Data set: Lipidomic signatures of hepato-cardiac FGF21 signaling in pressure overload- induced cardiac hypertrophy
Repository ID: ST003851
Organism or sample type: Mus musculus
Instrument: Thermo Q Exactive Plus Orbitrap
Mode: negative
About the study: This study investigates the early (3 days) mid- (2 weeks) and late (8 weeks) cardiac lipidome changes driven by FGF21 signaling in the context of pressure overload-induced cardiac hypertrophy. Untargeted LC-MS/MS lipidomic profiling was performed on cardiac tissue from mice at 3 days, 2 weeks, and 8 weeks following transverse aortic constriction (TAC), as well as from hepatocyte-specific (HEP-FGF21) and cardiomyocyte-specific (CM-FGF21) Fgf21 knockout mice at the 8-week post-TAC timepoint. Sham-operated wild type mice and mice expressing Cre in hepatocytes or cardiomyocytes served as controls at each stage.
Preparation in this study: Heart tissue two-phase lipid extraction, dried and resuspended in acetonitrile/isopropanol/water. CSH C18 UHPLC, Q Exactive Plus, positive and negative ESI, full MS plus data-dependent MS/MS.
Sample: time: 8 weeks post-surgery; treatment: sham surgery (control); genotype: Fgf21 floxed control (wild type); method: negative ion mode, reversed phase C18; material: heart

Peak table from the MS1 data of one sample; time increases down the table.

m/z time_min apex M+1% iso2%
176.858 15.17 2.5e5 - -
224.995 15.17 6.8e4 - -
521.044 15.17 6.4e4 - -
653.045 15.17 6.3e4 - -
742.633 15.18 7.5e4 - -
515.015 15.18 6.9e4 - -
210.848 15.19 3.1e5 - -
230.931 15.19 8.5e4 - -
176.858 15.21 2.9e5 - -
158.892 15.21 2.5e5 - -
214.846 15.21 1.5e5 - -
205.877 15.21 1.2e5 - -
184.858 15.21 1.2e5 - -
161.912 15.21 9.1e4 - -
203.877 15.21 8.0e4 - -
333.857 15.21 7.7e4 - -
245.895 15.22 3.2e5 - -
182.856 15.22 3.0e5 - -
244.897 15.22 1.5e5 - -
212.845 15.22 1.1e5 - -
843.594 15.22 7.9e4 - -
335.857 15.22 6.6e4 - -
338.858 15.22 6.5e4 - -
206.988 15.22 5.9e4 - -
230.988 15.24 8.2e4 - -
206.878 15.24 7.1e4 - -
209.003 15.24 6.1e4 - -
477.038 15.25 7.3e4 - -
381.233 15.25 7.0e4 - -
1397.949 15.25 6.4e4 94 -
633.038 15.25 5.9e4 - -
180.991 15.25 5.7e4 - -
647.054 15.25 5.7e4 - -
1423.966 15.26 3.7e5 84 41
319.003 15.26 7.1e4 - -
637.033 15.26 6.8e4 - -
655.024 15.26 6.5e4 - -
515.052 15.26 6.3e4 - -
284.999 15.26 6.0e4 - -
353.005 15.26 5.9e4 - -
284.997 15.26 5.9e4 - -
481.333 15.26 5.7e4 - -
525.019 15.27 6.1e4 - -
286.141 15.27 5.8e4 - -
1471.964 15.28 1.6e5 102 -
697.051 15.28 6.4e4 - -
633.058 15.28 5.8e4 - -
724.488 15.29 2.2e5 73 -
513.019 15.29 7.6e4 - -
445.032 15.29 7.5e4 - -
317.007 15.29 7.0e4 - -
276.992 15.29 6.5e4 - -
367.021 15.29 6.3e4 - -
474.286 15.29 6.0e4 - -
230.988 15.30 6.8e4 - -
154.991 15.31 8.9e4 - -
619.042 15.31 6.2e4 - -
669.040 15.31 6.0e4 - -
661.032 15.31 5.8e4 - -
509.044 15.33 6.7e4 - -
158.892 15.34 1.9e5 - -
323.014 15.34 1.2e5 - -
421.012 15.34 7.6e4 - -
657.057 15.34 7.3e4 - -
581.044 15.34 6.1e4 - -
623.054 15.34 6.0e4 - -
483.046 15.35 7.0e4 - -
152.885 15.36 8.9e4 - -
615.047 15.36 7.6e4 - -
391.002 15.36 7.2e4 - -
152.996 15.36 6.6e4 - -
599.035 15.36 6.5e4 - -
433.049 15.36 6.2e4 - -
693.039 15.37 5.9e4 - -
639.030 15.37 5.8e4 - -
609.039 15.39 8.4e4 - -
385.012 15.39 8.4e4 - -
539.035 15.39 7.2e4 - -
569.045 15.39 5.8e4 - -
212.997 15.40 9.2e4 - -
369.036 15.40 7.5e4 - -
545.026 15.40 7.2e4 - -
683.035 15.40 6.5e4 - -
224.998 15.40 6.0e4 - -
589.032 15.40 6.0e4 - -
396.147 15.40 5.7e4 - -
1198.880 15.41 6.1e4 69 -
610.562 15.43 8.0e4 - -
220.109 15.43 6.4e4 - -
158.892 15.44 1.9e5 - -
199.850 15.44 8.1e4 - -
203.082 15.44 6.4e4 - -
176.858 15.46 3.8e5 - -
246.895 15.46 5.8e4 - -
245.004 15.47 7.2e4 - -
199.850 15.48 1.1e5 - -
173.881 15.48 7.5e4 - -
158.892 15.50 2.4e5 - -
334.856 15.50 1.2e5 - -
351.009 15.50 1.1e5 - -
176.887 15.50 8.4e4 - -
230.988 15.50 6.0e4 - -
347.014 15.52 6.3e4 - -
202.993 15.53 8.1e4 - -
274.996 15.53 6.7e4 - -
308.998 15.53 6.2e4 - -
312.167 15.54 6.4e4 - -
303.008 15.54 6.3e4 - -
691.042 15.54 5.9e4 - -
1425.982 15.55 1.9e5 93 47
383.016 15.55 1.1e5 - -
381.020 15.55 8.7e4 - -
268.986 15.55 7.5e4 - -
385.031 15.55 6.2e4 - -
605.064 15.55 5.9e4 - -
315.028 15.55 5.8e4 - -
565.049 15.56 7.1e4 - -
531.047 15.56 6.0e4 - -
725.496 15.56 6.0e4 105 -
435.028 15.57 7.0e4 - -
200.997 15.58 1.1e5 - -
295.001 15.58 7.8e4 - -
319.003 15.58 7.7e4 - -
659.036 15.58 6.3e4 - -
511.040 15.59 7.7e4 - -
617.025 15.59 6.1e4 - -
1478.013 15.61 3.7e5 92 47
230.988 15.61 6.1e4 - -
230.988 15.66 7.3e4 - -
547.022 15.67 7.6e4 - -
493.013 15.67 5.9e4 - -
415.022 15.69 9.7e4 - -
424.178 15.69 6.7e4 - -
243.824 15.70 2.4e5 - -
163.839 15.70 1.7e5 - -
233.869 15.70 6.9e4 - -
176.858 15.72 3.8e5 - -
166.086 15.72 1.7e5 - -
335.857 15.72 8.5e4 - -
265.120 15.72 7.7e4 - -
201.847 15.72 7.5e4 - -
220.873 15.72 6.7e4 - -
358.996 15.72 6.6e4 - -
675.048 15.72 6.4e4 - -
673.483 15.72 5.7e4 - -
216.848 15.73 1.1e5 - -
421.012 15.73 6.0e4 - -
165.066 15.73 5.9e4 - -
243.953 15.74 1.6e5 - -
331.023 15.74 7.3e4 - -
228.135 15.74 5.9e4 - -
175.050 15.76 6.1e4 - -
194.081 15.76 5.9e4 - -
205.098 15.77 7.5e4 - -
389.006 15.77 6.6e4 - -
212.910 15.77 6.0e4 - -
158.892 15.82 2.4e5 - -
242.823 15.82 1.4e5 - -
157.884 15.82 1.3e5 - -
233.930 15.82 9.7e4 - -
338.858 15.82 7.4e4 - -
631.042 15.82 5.8e4 - -
162.887 15.82 5.8e4 - -
1427.998 15.83 9.0e4 85 -
489.038 15.83 5.9e4 - -
156.980 15.84 8.3e4 - -
1455.016 15.86 9.0e4 - -
230.988 15.86 6.6e4 - -
232.930 15.86 5.9e4 - -
279.172 15.88 1.8e5 - -
1480.029 15.88 6.0e4 99 -
379.270 15.92 5.9e4 - -
224.998 15.94 7.1e4 - -
219.113 15.97 1.8e5 - -
235.145 15.97 1.0e5 - -
301.012 15.97 7.1e4 - -
485.025 15.97 5.9e4 - -
211.846 15.98 1.6e5 - -
174.828 15.98 8.8e4 - -
224.871 15.98 6.6e4 - -
174.827 15.98 6.4e4 - -
367.021 15.98 6.2e4 - -
193.097 15.98 6.1e4 - -
219.875 16.00 3.6e5 - -
246.824 16.00 3.3e5 - -
195.854 16.00 3.2e5 - -
214.851 16.00 3.1e5 - -
163.839 16.00 3.0e5 - -
180.855 16.00 3.0e5 - -
165.836 16.00 3.0e5 - -
201.879 16.00 2.9e5 - -
161.912 16.00 2.9e5 - -
179.856 16.00 2.8e5 - -
211.849 16.00 2.7e5 - -
240.825 16.00 2.5e5 - -
208.848 16.00 2.4e5 - -
199.850 16.00 2.4e5 - -
214.846 16.00 2.3e5 - -
173.881 16.00 2.2e5 - -
218.875 16.00 1.8e5 - -
181.856 16.00 1.8e5 - -
336.856 16.00 1.7e5 - -
184.858 16.00 1.6e5 - -
242.906 16.00 1.6e5 - -
212.845 16.00 1.6e5 - -
189.860 16.00 1.6e5 - -
248.826 16.00 1.4e5 - -
199.848 16.00 1.2e5 - -
239.868 16.00 1.2e5 - -
201.858 16.00 1.1e5 - -
330.858 16.00 1.1e5 - -
220.872 16.00 1.0e5 - -
213.846 16.00 1.0e5 - -
234.820 16.00 9.9e4 - -
214.098 16.00 9.6e4 - -
167.833 16.00 8.6e4 - -
177.907 16.00 8.5e4 - -
191.858 16.00 8.4e4 - -
197.906 16.00 8.2e4 - -
236.869 16.00 8.0e4 - -
237.867 16.00 7.9e4 - -
201.847 16.00 7.7e4 - -
233.869 16.00 7.6e4 - -
225.926 16.00 7.5e4 - -
204.123 16.00 7.3e4 - -
222.874 16.00 6.8e4 - -
247.899 16.00 6.7e4 - -
573.057 16.00 6.7e4 - -
395.015 16.00 6.4e4 - -
154.086 16.00 6.1e4 - -
333.857 16.03 1.2e5 - -
185.910 16.03 9.9e4 - -
332.856 16.03 7.6e4 - -
241.870 16.03 6.7e4 - -
629.025 16.03 6.5e4 - -
251.011 16.03 6.2e4 - -
707.055 16.04 6.2e4 - -
215.082 16.06 6.4e4 - -
976.836 16.07 9.6e4 - -
221.129 16.09 2.5e5 - -
223.108 16.09 6.8e4 - -
483.009 16.09 6.7e4 - -
153.066 16.09 5.9e4 - -
747.616 16.09 5.9e4 - -
268.986 16.11 7.5e4 - -
230.988 16.11 6.1e4 - -
173.071 16.11 5.8e4 - -
158.892 16.14 2.7e5 - -
381.020 16.17 6.9e4 - -
312.168 16.17 6.3e4 - -
180.889 16.17 6.1e4 - -
293.180 16.18 1.5e5 - -
221.093 16.19 7.0e4 - -
421.012 16.19 6.3e4 - -
165.066 16.20 6.2e4 - -
176.071 16.22 1.4e5 - -
190.086 16.22 8.6e4 - -
709.648 16.22 6.4e4 - -
237.124 16.22 6.4e4 - -
582.531 16.23 7.9e4 - -
230.988 16.23 6.9e4 - -
353.216 16.23 6.7e4 - -
507.029 16.23 5.9e4 - -
253.119 16.24 1.6e5 - -
242.176 16.24 5.8e4 - -
503.016 16.27 5.9e4 - -
254.006 16.28 5.7e4 - -
257.005 16.29 7.5e4 - -
595.023 16.30 7.0e4 - -
156.065 16.31 1.7e5 - -
245.824 16.31 1.5e5 - -
201.801 16.31 1.1e5 - -
194.853 16.31 9.1e4 - -
224.826 16.31 7.9e4 - -
198.864 16.31 6.4e4 - -
204.878 16.33 3.7e5 - -
186.113 16.33 3.4e5 - -
168.835 16.33 3.3e5 - -
163.839 16.33 2.8e5 - -
165.836 16.33 2.7e5 - -
244.823 16.33 2.3e5 - -
172.829 16.33 2.2e5 - -
243.953 16.33 2.1e5 - -
173.881 16.33 2.0e5 - -
206.878 16.33 2.0e5 - -
209.880 16.33 1.9e5 - -
178.855 16.33 1.9e5 - -
203.877 16.33 1.9e5 - -
209.948 16.33 1.7e5 - -
218.877 16.33 1.5e5 - -
249.892 16.33 1.5e5 - -
153.867 16.33 1.4e5 - -
155.864 16.33 1.1e5 - -
159.084 16.33 1.0e5 - -
174.828 16.33 1.0e5 - -
234.820 16.33 8.8e4 - -
185.910 16.33 8.4e4 - -
228.135 16.33 8.1e4 - -
167.833 16.33 8.0e4 - -
222.829 16.33 7.9e4 - -
152.885 16.33 7.7e4 - -
233.869 16.33 7.1e4 - -
193.815 16.33 6.9e4 - -
477.038 16.33 6.1e4 - -
296.997 16.33 5.9e4 - -
539.035 16.33 5.9e4 - -
224.871 16.33 5.9e4 - -
279.007 16.33 5.7e4 - -
172.831 16.35 8.9e4 - -
225.926 16.35 7.8e4 - -
230.103 16.35 7.1e4 - -
289.012 16.35 6.8e4 - -
197.906 16.35 6.2e4 - -
653.045 16.35 5.8e4 - -
230.988 16.36 7.0e4 - -
207.077 16.36 6.8e4 - -
707.054 16.36 6.7e4 - -
467.034 16.36 6.6e4 - -
175.087 16.38 7.9e4 - -
417.017 16.38 7.0e4 - -
665.045 16.38 6.0e4 - -
581.044 16.38 5.9e4 - -
657.057 16.38 5.9e4 - -
191.082 16.39 8.5e4 - -
303.007 16.39 6.2e4 - -
158.892 16.40 2.5e5 - -
220.109 16.41 7.6e4 - -
267.135 16.41 6.3e4 - -
231.114 16.42 6.6e4 - -
265.156 16.42 6.5e4 - -
385.031 16.42 6.2e4 - -
243.077 16.44 2.6e5 - -
159.055 16.44 1.7e5 - -
581.527 16.44 1.6e5 37 -
379.270 16.44 8.6e4 - -
701.585 16.44 7.7e4 - -
709.648 16.44 7.5e4 - -
1027.868 16.44 7.1e4 66 -
215.082 16.44 7.0e4 - -
217.098 16.44 6.9e4 - -
203.082 16.44 6.8e4 - -
746.616 16.45 2.5e5 24 -
609.558 16.45 1.9e5 46 -
275.141 16.45 8.7e4 - -
726.646 16.45 8.1e4 - -
235.931 16.48 7.4e4 - -
212.997 16.49 8.1e4 - -
391.002 16.49 6.2e4 - -
158.892 16.50 3.1e5 - -
397.031 16.50 6.6e4 - -
206.942 16.52 3.1e5 - -
220.877 16.52 1.7e5 - -
197.002 16.52 9.0e4 - -
429.037 16.52 7.5e4 - -
258.901 16.52 7.1e4 - -
545.043 16.52 6.4e4 - -
641.045 16.52 6.1e4 - -
509.024 16.52 5.9e4 - -
170.986 16.53 1.3e5 - -
551.034 16.53 8.3e4 - -
230.988 16.53 5.9e4 - -
155.886 16.54 2.1e5 - -
245.004 16.54 7.0e4 - -
537.018 16.54 5.9e4 - -
172.889 16.55 7.7e4 - -
531.010 16.58 6.8e4 - -
319.003 16.58 6.8e4 - -
353.005 16.58 6.2e4 - -
335.014 16.58 6.1e4 - -
263.772 16.58 6.1e4 - -
515.052 16.59 6.1e4 - -
513.019 16.59 6.0e4 - -
214.993 16.60 1.1e5 - -
238.932 16.60 7.1e4 - -
445.032 16.60 6.6e4 - -
269.002 16.60 6.6e4 - -
483.046 16.60 6.2e4 - -
163.887 16.61 1.6e5 - -
321.018 16.61 8.5e4 - -
389.006 16.61 7.0e4 - -
633.038 16.61 6.3e4 - -
331.023 16.61 6.0e4 - -
607.023 16.61 5.8e4 - -
176.858 16.62 3.0e5 - -
174.828 16.62 7.2e4 - -
230.988 16.62 6.9e4 - -
287.013 16.62 6.3e4 - -
541.031 16.62 6.0e4 - -
635.054 16.62 5.8e4 - -
601.031 16.64 6.6e4 - -
417.038 16.64 6.5e4 - -
610.562 16.64 6.5e4 - -
427.021 16.64 5.8e4 - -
218.129 16.65 1.1e5 - -
224.995 16.65 8.6e4 - -
193.815 16.65 6.1e4 - -
203.082 16.66 5.9e4 - -
173.071 16.68 6.9e4 - -
172.831 16.68 6.4e4 - -
207.077 16.69 6.4e4 - -
